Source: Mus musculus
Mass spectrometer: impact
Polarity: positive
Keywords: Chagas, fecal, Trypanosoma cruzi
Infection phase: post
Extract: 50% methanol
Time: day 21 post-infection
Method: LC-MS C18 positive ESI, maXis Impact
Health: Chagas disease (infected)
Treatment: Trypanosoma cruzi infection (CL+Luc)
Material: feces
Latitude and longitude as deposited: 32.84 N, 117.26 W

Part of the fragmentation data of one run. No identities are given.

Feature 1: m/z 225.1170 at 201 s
Peak m/z	height
91.061	30
105.078	13
119.092	59
133.107	19
137.102	34
145.054	21
162.060	52
163.064	100
174.991	28
184.974	17

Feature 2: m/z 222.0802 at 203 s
Peak m/z	height
107.056	100
108.058	9
116.056	6
121.071	4
134.066	13
144.050	13
148.045	6
162.060	89
163.064	6
206.122	23

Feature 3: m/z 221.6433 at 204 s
Peak m/z	height
107.056	100
108.058	6
116.055	4
134.066	5
144.049	8
162.060	45
206.122	22

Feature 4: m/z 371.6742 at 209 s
Peak m/z	height
70.074	20
86.104	16
110.078	96
111.061	15
120.087	29
153.071	50
170.098	16
181.066	20
217.138	100
245.133	43

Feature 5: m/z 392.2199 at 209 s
Peak m/z	height
86.104	16
98.103	27
110.077	7
120.087	16
155.124	10
166.093	7
171.155	20
199.149	50
319.176	100
320.179	13

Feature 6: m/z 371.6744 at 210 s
Peak m/z	height
70.073	27
86.104	16
110.078	100
111.062	17
120.087	32
121.050	17
153.071	47
181.067	17
217.138	91
245.133	30

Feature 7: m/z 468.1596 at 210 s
Peak m/z	height
137.065	7
206.122	21
235.149	4
236.132	22
277.196	3
294.223	3
306.222	3
307.206	4
455.257	5
468.160	100

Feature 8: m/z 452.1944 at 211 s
Peak m/z	height
120.088	7
157.993	7
188.041	11
215.131	9
239.179	21
260.060	15
273.171	18
299.187	51
300.190	12
452.195	100

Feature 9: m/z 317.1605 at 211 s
Peak m/z	height
86.104	18
110.076	9
120.088	11
137.065	9
157.141	11
158.125	25
159.097	11
245.140	100
271.112	15
317.161	93

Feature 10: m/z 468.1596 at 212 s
Peak m/z	height
107.055	5
137.066	10
206.122	50
236.133	19
250.148	8
277.195	4
307.205	4
324.233	5
455.257	21
468.160	100

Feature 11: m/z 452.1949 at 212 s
Peak m/z	height
100.082	23
120.087	21
126.097	21
146.087	100
239.180	74
259.170	18
260.061	22
273.170	23
299.187	53
452.194	88

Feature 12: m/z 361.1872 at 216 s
Peak m/z	height
289.166	100
290.171	14
361.187	69

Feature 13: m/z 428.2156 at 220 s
Peak m/z	height
86.103	57
110.077	96
120.086	29
216.128	26
217.138	86
232.080	35
245.132	48
255.115	27
273.128	100
426.156	21

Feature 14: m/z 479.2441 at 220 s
Peak m/z	height
116.077	32
120.087	40
126.028	21
175.117	16
187.149	100
193.128	23
215.143	34
263.143	33
354.231	41
479.244	54

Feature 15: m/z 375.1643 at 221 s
Peak m/z	height
86.103	16
120.086	42
130.071	11
137.065	10
188.075	10
233.166	9
263.141	19
303.145	100
304.149	11
375.166	68

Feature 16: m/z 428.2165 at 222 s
Peak m/z	height
86.104	49
101.077	19
110.078	82
120.087	29
216.128	39
217.139	64
232.079	26
245.134	34
255.116	20
273.127	100

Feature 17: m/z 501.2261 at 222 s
Peak m/z	height
137.066	18
148.009	100
177.060	42
236.134	69
297.117	18
317.140	31
340.122	25
442.154	47
499.256	28
501.228	65

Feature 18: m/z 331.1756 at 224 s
Peak m/z	height
259.156	100
260.160	9
331.176	96

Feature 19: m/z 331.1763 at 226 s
Peak m/z	height
241.200	5
251.185	4
259.155	100
260.159	11
269.196	5
287.206	4
331.176	78

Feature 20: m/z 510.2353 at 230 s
Peak m/z	height
188.040	11
215.130	15
260.061	16
273.171	21
318.101	8
331.212	14
357.229	43
376.142	13
434.186	11
510.236	100

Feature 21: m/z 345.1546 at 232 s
Peak m/z	height
86.103	11
110.077	6
137.065	15
147.122	9
161.140	5
273.135	100
274.137	8
287.152	5
309.095	6
345.155	93

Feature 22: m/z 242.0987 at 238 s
Peak m/z	height
122.043	16
137.066	100
138.069	10
150.075	7
160.997	16
179.007	31
197.018	36
205.092	7
215.027	30
229.090	13

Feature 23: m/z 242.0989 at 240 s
Peak m/z	height
122.043	17
137.066	100
138.069	8
160.998	14
179.008	25
187.081	7
197.018	42
211.082	7
215.028	36
229.091	11

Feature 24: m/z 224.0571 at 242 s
Peak m/z	height
122.040	15
137.065	100
138.067	12
160.036	7
173.041	11
174.993	18
179.008	8
184.974	12
189.053	11
211.031	8

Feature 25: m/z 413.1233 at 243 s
Peak m/z	height
119.056	14
137.066	13
147.050	100
148.052	10
177.060	14
250.148	24
267.175	38
393.231	16
411.239	40
413.124	83

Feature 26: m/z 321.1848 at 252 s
Peak m/z	height
108.087	55
134.066	29
136.082	94
148.082	84
150.097	100
166.092	48
168.108	56
178.092	30
194.086	60
196.102	36

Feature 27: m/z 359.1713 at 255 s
Peak m/z	height
81.077	11
93.078	7
109.108	7
119.093	10
133.072	7
215.132	27
269.129	14
287.151	100
288.155	13
359.171	61

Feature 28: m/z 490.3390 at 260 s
Peak m/z	height
85.035	10
120.087	11
144.109	8
233.169	8
265.220	8
275.205	12
293.214	20
345.148	13
346.144	6
490.340	100

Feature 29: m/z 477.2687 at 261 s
Peak m/z	height
247.089	4
351.188	8
369.198	5
405.248	74
406.251	17
477.269	100

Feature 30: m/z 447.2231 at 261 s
Peak m/z	height
137.066	67
179.075	13
250.149	100
251.151	14
267.174	64
268.176	10
375.201	72
376.204	14
387.078	7
447.223	65

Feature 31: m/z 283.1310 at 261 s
Peak m/z	height
105.077	10
173.139	24
177.016	40
181.985	13
193.978	16
219.145	12
235.004	100
236.006	14
242.065	11
281.009	12

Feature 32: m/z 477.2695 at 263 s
Peak m/z	height
85.036	8
144.109	4
279.236	5
351.189	6
352.194	3
369.197	5
405.249	80
406.254	15
407.254	3
477.269	100

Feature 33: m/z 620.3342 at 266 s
Peak m/z	height
206.123	100
277.195	73
373.178	21
454.273	75
455.270	30
472.283	66
473.286	23
502.262	19
520.271	21
620.335	24

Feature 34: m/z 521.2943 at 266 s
Peak m/z	height
235.174	2
396.279	4
449.275	48
450.278	11
451.277	2
519.285	2
521.295	100

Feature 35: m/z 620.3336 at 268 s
Peak m/z	height
148.009	28
206.122	100
277.195	68
373.180	37
454.273	67
466.236	73
467.241	33
472.282	59
502.261	32
520.271	38

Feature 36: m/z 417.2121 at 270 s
Peak m/z	height
151.080	9
191.066	8
249.105	12
273.171	42
289.132	8
307.146	17
345.191	100
346.194	19
347.179	39
417.213	64

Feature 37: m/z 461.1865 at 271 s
Peak m/z	height
130.056	11
137.065	14
148.068	11
286.184	13
304.196	25
364.143	12
372.157	15
372.650	32
373.149	16
461.186	100

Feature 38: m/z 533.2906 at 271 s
Peak m/z	height
126.028	23
144.109	13
148.009	8
229.163	8
247.174	19
407.294	11
408.278	63
409.280	15
531.286	11
533.292	100

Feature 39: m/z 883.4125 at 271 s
Peak m/z	height
315.137	14
323.095	65
324.099	13
422.163	15
439.189	49
440.193	14
493.199	11
589.257	18
617.252	100
618.254	39

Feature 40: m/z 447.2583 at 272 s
Peak m/z	height
137.064	4
375.237	100
376.242	19
445.257	4
447.258	92

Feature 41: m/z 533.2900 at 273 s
Peak m/z	height
126.028	50
147.120	22
203.087	19
408.276	71
409.282	22
483.361	42
501.371	21
531.287	42
531.325	40
533.293	100

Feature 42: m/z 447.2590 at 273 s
Peak m/z	height
375.238	100
376.242	21
447.259	88

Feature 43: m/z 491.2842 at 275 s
Peak m/z	height
351.186	7
369.197	10
387.210	4
419.265	76
420.268	22
489.314	3
491.285	100

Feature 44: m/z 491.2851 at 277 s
Peak m/z	height
351.188	4
369.197	4
419.264	79
420.268	20
491.285	100

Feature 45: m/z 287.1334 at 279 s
Peak m/z	height
85.035	43
103.045	7
144.108	19
162.118	48
163.974	25
181.985	59
183.980	7
199.994	100
218.005	27
254.002	7

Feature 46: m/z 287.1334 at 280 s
Peak m/z	height
85.035	56
95.092	9
133.107	13
144.107	17
162.117	38
163.975	24
181.984	61
199.994	100
218.003	26
254.005	8

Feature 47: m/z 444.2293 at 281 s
Peak m/z	height
137.066	100
138.068	10
145.033	10
177.061	17
243.216	9
250.147	21
267.174	19
327.122	7
375.236	25
426.200	6

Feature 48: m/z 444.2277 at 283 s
Peak m/z	height
137.065	100
138.098	13
148.009	13
177.059	22
250.148	27
251.151	9
251.177	10
267.175	17
351.092	25
375.240	24

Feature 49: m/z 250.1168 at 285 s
Peak m/z	height
93.076	4
119.091	5
134.052	45
165.027	15
167.031	8
171.045	4
182.054	100
183.057	10
184.050	5
194.054	4

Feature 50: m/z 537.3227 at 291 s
Peak m/z	height
85.036	18
126.028	25
144.107	10
287.226	18
358.208	9
411.325	10
412.309	61
413.312	19
535.310	17
537.322	100

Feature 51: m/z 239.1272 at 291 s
Peak m/z	height
115.014	19
125.061	19
133.024	32
134.066	48
151.033	32
154.082	89
174.096	100
191.064	39
203.116	36
209.074	25

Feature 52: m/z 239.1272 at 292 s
Peak m/z	height
125.061	18
133.023	49
134.066	53
145.075	18
151.033	28
154.082	100
174.096	79
191.064	36
203.117	28
209.075	31

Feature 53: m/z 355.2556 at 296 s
Peak m/z	height
95.091	20
107.093	21
121.106	16
133.107	37
145.108	23
147.122	21
159.122	37
213.169	18
353.233	100
355.254	87

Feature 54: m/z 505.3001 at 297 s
Peak m/z	height
355.266	3
433.278	41
434.283	10
447.294	6
503.291	3
505.299	100

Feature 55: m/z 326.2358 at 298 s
Peak m/z	height
86.103	95
91.061	30
107.093	38
131.091	31
132.107	74
133.107	100
135.122	43
149.137	43
159.122	37
177.132	32

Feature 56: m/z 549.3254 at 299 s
Peak m/z	height
355.265	1
381.319	3
399.328	2
455.312	4
477.304	30
478.309	8
491.320	1
546.346	2
547.358	9
549.326	100

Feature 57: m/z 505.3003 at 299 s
Peak m/z	height
149.101	2
355.265	2
433.277	24
434.280	7
447.294	10
448.299	4
471.359	2
502.310	2
503.292	4
505.299	100

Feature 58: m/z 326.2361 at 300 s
Peak m/z	height
86.104	100
93.077	42
107.092	43
132.107	70
133.108	86
135.123	55
149.138	44
159.123	43
177.132	47
324.235	80

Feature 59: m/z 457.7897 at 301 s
Peak m/z	height
85.036	8
95.092	5
149.102	17
161.138	5
355.266	6
387.235	8
389.254	100
390.258	12
431.265	5
447.244	6

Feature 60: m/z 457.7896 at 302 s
Peak m/z	height
131.076	4
147.123	4
149.102	15
159.123	5
351.188	4
355.266	11
387.236	4
389.254	100
390.257	10
447.241	6

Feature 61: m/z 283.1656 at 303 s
Peak m/z	height
105.077	15
145.108	15
159.122	17
187.112	21
196.115	14
200.118	15
206.120	43
215.123	64
224.129	100
233.134	33

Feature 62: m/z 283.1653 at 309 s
Peak m/z	height
105.076	16
133.107	13
159.123	19
196.098	15
200.118	14
206.119	31
215.125	69
224.130	100
233.135	27
269.110	13

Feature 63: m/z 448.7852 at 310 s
Peak m/z	height
133.107	9
147.123	9
159.123	12
355.266	38
356.268	9
411.222	10
429.234	31
445.228	14
446.275	9
447.244	100

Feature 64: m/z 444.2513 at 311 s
Peak m/z	height
122.066	18
138.097	100
139.099	9
140.112	14
207.154	16
251.180	53
252.182	10
279.173	9
355.266	7
444.251	23

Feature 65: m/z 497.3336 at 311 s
Peak m/z	height
103.082	37
131.076	100
132.079	9
147.123	11
149.102	41
189.131	15
447.242	9
465.250	14
466.262	10
495.286	10

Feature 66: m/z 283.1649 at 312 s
Peak m/z	height
95.093	19
105.077	18
145.107	15
159.123	22
187.112	14
206.119	40
215.125	74
224.130	100
233.135	47
269.112	16

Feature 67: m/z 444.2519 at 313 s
Peak m/z	height
122.065	19
138.097	100
139.099	5
140.113	13
207.154	18
235.149	8
251.181	42
252.184	8
279.175	8
444.255	20

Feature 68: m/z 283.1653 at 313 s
Peak m/z	height
95.092	19
105.077	15
147.123	13
159.122	21
161.138	14
206.119	41
215.124	73
224.130	100
233.136	31
269.109	12

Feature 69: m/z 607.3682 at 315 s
Peak m/z	height
166.091	2
467.252	3
485.260	9
486.268	2
535.347	20
536.351	6
565.217	2
605.302	2
605.385	1
607.368	100

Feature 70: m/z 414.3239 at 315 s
Peak m/z	height
85.035	72
107.090	14
109.109	26
135.122	14
137.102	14
144.107	20
145.108	14
146.103	20
159.123	18
414.324	100

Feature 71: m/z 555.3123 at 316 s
Peak m/z	height
85.036	10
119.092	8
130.057	15
130.093	6
133.107	6
144.107	11
189.169	17
333.211	13
553.299	9
555.313	100

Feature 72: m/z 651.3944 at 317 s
Peak m/z	height
126.027	1
266.109	2
335.189	1
337.240	2
355.262	2
579.373	13
580.378	4
581.380	1
649.381	1
651.396	100

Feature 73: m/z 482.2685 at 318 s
Peak m/z	height
158.103	11
176.112	28
188.149	11
289.195	26
290.199	6
317.182	20
335.193	100
336.196	19
353.204	85
354.206	13

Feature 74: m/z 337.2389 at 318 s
Peak m/z	height
110.982	5
119.091	6
123.050	14
149.069	14
163.083	8
209.143	6
249.121	5
317.183	24
335.140	5
335.193	100

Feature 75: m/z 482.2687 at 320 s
Peak m/z	height
158.102	5
176.113	17
188.148	7
241.161	6
289.195	12
317.184	16
335.193	100
336.197	17
353.204	81
354.207	15

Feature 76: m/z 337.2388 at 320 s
Peak m/z	height
105.079	9
109.108	8
149.102	11
151.082	11
159.124	8
165.097	27
227.145	9
317.182	18
335.194	100
337.237	10

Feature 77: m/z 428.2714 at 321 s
Peak m/z	height
145.108	6
147.122	9
159.123	8
213.169	8
245.159	8
247.174	7
355.267	100
356.269	26
373.277	19
411.224	14

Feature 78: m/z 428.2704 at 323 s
Peak m/z	height
85.036	6
147.122	7
159.122	7
213.168	7
245.158	6
247.173	6
355.266	100
356.269	27
373.277	12
411.223	16

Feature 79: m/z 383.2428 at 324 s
Peak m/z	height
72.088	6
151.081	10
163.080	10
275.202	8
292.231	5
346.277	15
350.309	22
363.304	13
367.335	11
383.242	100

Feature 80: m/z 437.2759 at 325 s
Peak m/z	height
147.121	16
204.180	21
267.209	35
276.201	23
317.183	18
335.193	100
339.233	16
353.202	75
355.266	66
356.271	18

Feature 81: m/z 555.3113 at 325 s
Peak m/z	height
85.036	21
122.033	6
130.092	11
131.076	14
144.108	12
183.070	6
189.169	8
274.114	7
333.209	22
555.311	100

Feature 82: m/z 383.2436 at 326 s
Peak m/z	height
95.092	15
159.122	14
173.137	16
346.278	34
348.293	19
350.309	32
363.302	35
365.323	15
367.337	17
383.243	100

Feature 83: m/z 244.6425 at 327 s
Peak m/z	height
81.077	34
97.974	42
105.077	35
107.092	44
119.092	31
131.091	29
145.107	33
169.075	31
170.083	48
224.129	100

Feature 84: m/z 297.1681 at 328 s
Peak m/z	height
123.050	100
133.057	15
145.076	19
153.074	29
154.081	61
174.097	88
191.064	17
203.117	89
209.073	22
232.136	24

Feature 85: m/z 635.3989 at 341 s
Peak m/z	height
563.378	19
564.382	6
565.385	1
635.400	100

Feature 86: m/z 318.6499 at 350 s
Peak m/z	height
204.001	27
210.049	16
220.031	18
222.012	53
238.043	27
240.022	17
256.054	33
264.022	45
282.033	100
300.043	19

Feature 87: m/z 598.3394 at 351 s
Peak m/z	height
146.066	66
162.061	100
163.065	10
190.055	64
208.065	88
209.069	12
337.257	17
355.267	82
356.269	27
462.270	23

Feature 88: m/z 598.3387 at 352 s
Peak m/z	height
146.066	47
162.060	100
163.063	12
190.055	62
208.065	89
209.068	8
337.256	13
355.266	72
356.269	20
462.270	20

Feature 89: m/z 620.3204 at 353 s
Peak m/z	height
148.010	7
230.047	100
231.050	12
395.260	5
413.270	22
414.276	7
484.254	6
502.261	8
520.269	8
620.320	70

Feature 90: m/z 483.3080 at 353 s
Peak m/z	height
149.102	14
333.245	8
335.193	41
336.198	9
353.204	27
460.206	22
461.211	7
478.217	23
481.294	13
483.310	100

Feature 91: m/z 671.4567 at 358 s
Peak m/z	height
103.082	19
117.098	11
131.076	100
132.080	9
175.137	7
189.117	8
536.236	9

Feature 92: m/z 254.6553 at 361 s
Peak m/z	height
91.061	50
93.076	54
95.092	68
105.076	51
107.091	71
109.108	46
130.053	51
170.084	95
217.079	54
225.137	100

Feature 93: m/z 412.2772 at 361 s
Peak m/z	height
109.108	19
135.123	16
147.123	16
149.138	12
161.137	15
215.183	16
247.174	15
357.282	100
358.285	29
395.230	12

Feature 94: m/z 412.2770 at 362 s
Peak m/z	height
133.108	15
135.123	17
147.123	13
149.139	13
161.139	20
215.183	17
247.173	15
357.282	100
358.286	23
395.229	11

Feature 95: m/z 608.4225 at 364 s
Peak m/z	height
357.282	100
358.285	29
431.250	15
432.252	5
447.245	13
449.260	43
450.264	11
467.271	20
468.274	6

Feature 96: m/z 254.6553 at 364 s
Peak m/z	height
93.076	71
95.093	54
105.076	52
107.092	61
109.108	53
143.060	45
170.083	53
193.044	55
217.081	61
225.137	100

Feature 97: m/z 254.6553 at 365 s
Peak m/z	height
81.077	54
91.062	60
93.077	54
95.092	80
105.076	59
107.092	100
133.107	52
170.083	93
203.065	55
225.138	79

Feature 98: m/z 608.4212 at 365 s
Peak m/z	height
247.174	4
357.282	100
358.285	27
431.250	15
432.253	5
447.244	15
449.259	40
450.262	13
467.269	22
468.272	6

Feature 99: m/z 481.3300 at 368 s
Peak m/z	height
149.102	4
306.283	23
307.287	6
335.193	6
353.203	5
397.274	8
398.278	4
437.265	7
450.263	5
481.330	100

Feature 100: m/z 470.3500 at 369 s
Peak m/z	height
85.036	28
121.107	17
135.122	21
144.109	17
277.221	43
431.244	15
447.245	14
449.262	21
468.282	19
470.351	100

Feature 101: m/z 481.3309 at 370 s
Peak m/z	height
149.100	3
184.077	3
306.283	16
307.285	5
335.192	4
353.203	4
397.277	8
398.277	3
437.267	6
481.331	100

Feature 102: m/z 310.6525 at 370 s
Peak m/z	height
202.022	15
220.033	29
222.049	19
230.018	15
238.042	37
240.058	24
248.027	46
266.038	100
267.042	11
284.048	19

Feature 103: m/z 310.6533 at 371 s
Peak m/z	height
202.022	14
204.039	14
220.033	27
222.048	20
230.018	13
238.043	41
240.059	30
248.028	41
266.038	100
284.048	16

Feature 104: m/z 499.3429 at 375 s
Peak m/z	height
333.244	3
461.295	16
461.796	9
462.296	3
497.311	68
497.807	26
499.342	100

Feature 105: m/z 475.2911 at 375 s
Peak m/z	height
149.101	42
184.079	11
189.134	10
306.284	24
431.249	16
439.279	21
439.781	16
449.261	29
467.269	14
475.292	100

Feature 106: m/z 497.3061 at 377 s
Peak m/z	height
131.076	5
184.078	10
333.244	10
367.217	12
385.228	5
461.293	31
461.795	16
479.312	5
495.308	17
497.309	100

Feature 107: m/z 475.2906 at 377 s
Peak m/z	height
149.101	24
306.281	25
337.277	17
413.240	15
431.249	28
439.282	20
439.783	12
449.258	31
467.270	16
475.290	100

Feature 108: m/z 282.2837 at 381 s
Peak m/z	height
86.104	25
104.113	43
112.997	24
131.008	27
136.937	29
154.947	33
184.078	100
190.969	25
198.971	27
216.983	27

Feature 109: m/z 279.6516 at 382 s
Peak m/z	height
104.114	36
112.998	19
125.006	28
136.937	24
154.947	26
172.958	20
180.962	23
184.079	100
198.973	23
216.982	31

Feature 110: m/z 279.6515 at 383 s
Peak m/z	height
104.114	30
112.998	17
125.005	30
131.007	20
136.936	20
154.947	22
180.961	19
184.078	100
198.973	25
216.981	22

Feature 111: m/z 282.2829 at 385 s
Peak m/z	height
104.112	35
131.008	23
136.937	26
149.016	22
154.945	18
172.958	26
180.960	32
184.078	100
198.972	26
216.983	29

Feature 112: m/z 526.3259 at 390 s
Peak m/z	height
131.076	12
133.091	2
142.033	6
165.096	5
201.100	6
230.122	5
490.314	40
490.815	24
491.317	8
526.324	100

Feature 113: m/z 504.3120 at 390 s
Peak m/z	height
131.077	7
201.101	7
230.121	5
259.145	3
468.303	32
468.804	14
469.300	5
501.354	9
502.362	4
504.312	100

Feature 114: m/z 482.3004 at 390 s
Peak m/z	height
131.075	11
149.102	5
201.101	7
308.298	26
309.301	5
397.275	5
446.290	29
446.792	18
447.292	5
482.300	100

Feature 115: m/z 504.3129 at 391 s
Peak m/z	height
131.075	7
184.080	5
201.102	4
230.122	3
468.302	36
468.802	17
469.302	4
501.355	8
502.364	4
504.312	100

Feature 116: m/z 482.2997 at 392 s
Peak m/z	height
131.077	6
149.102	4
201.101	6
308.297	26
309.306	4
446.289	20
446.790	11
447.286	3
478.216	3
482.300	100

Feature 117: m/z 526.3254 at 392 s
Peak m/z	height
103.082	2
131.078	6
142.033	3
165.096	3
201.100	5
259.142	4
490.315	33
490.816	21
491.317	7
526.324	100

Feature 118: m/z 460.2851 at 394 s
Peak m/z	height
107.091	6
121.107	7
135.123	8
149.102	20
151.081	47
189.133	14
191.112	16
424.277	11
425.280	6
460.284	100
